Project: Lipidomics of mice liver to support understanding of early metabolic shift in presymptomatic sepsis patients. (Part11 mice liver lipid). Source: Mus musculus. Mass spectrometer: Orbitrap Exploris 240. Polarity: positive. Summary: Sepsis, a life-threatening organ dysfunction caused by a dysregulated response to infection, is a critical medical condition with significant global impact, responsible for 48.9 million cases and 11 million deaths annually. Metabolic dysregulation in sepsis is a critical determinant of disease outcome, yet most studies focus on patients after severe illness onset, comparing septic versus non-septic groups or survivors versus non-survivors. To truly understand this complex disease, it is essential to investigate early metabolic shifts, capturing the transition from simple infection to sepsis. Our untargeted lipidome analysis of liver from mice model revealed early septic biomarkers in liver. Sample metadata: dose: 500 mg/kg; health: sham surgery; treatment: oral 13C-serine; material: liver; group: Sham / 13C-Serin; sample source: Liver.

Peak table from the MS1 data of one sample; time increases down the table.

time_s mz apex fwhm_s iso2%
653 835.220 7.0e5 11 -
653 822.636 3.0e5 17 -
653 676.589 2.8e5 9 -
654 634.541 1.4e6 11 13
654 808.583 1.4e6 3 -
654 720.590 1.1e6 13 11
654 834.220 8.1e5 11 -
654 834.599 8.1e5 10 -
654 662.572 7.4e5 9 10
654 836.219 6.1e5 11 26
654 285.221 2.7e5 11 -
654 716.521 1.5e5 6 -
654 788.518 3.9e5 12 -
654 862.252 2.1e5 9 65
654 1488.101 1.5e5 6 47
655 828.506 3.7e5 12 -
655 850.488 3.4e5 12 -
656 566.469 2.9e5 15 -
656 858.597 2.6e5 9 -
656 918.474 1.5e5 11 -
656 610.520 1.9e5 9 -
657 817.645 1.6e5 11 -
658 794.607 5.7e5 11 -
659 771.572 3.1e5 15 -
659 638.551 1.9e5 9 -
660 752.559 9.2e5 12 14
663 798.540 1.6e5 12 -
665 670.188 3.4e5 10 52
666 970.205 1.4e5 10 -
668 746.606 1.4e6 18 -
669 1044.204 4.9e5 26 93
671 1100.266 1.6e5 22 94
672 784.583 1.1e6 3 -
672 800.617 8.5e5 17 15
672 766.536 3.5e5 3 -
672 716.522 1.9e5 4 -
675 540.453 6.5e5 14 8
681 758.570 5.9e5 3 -
681 784.581 2.2e5 3 -
683 710.572 1.7e5 10 -
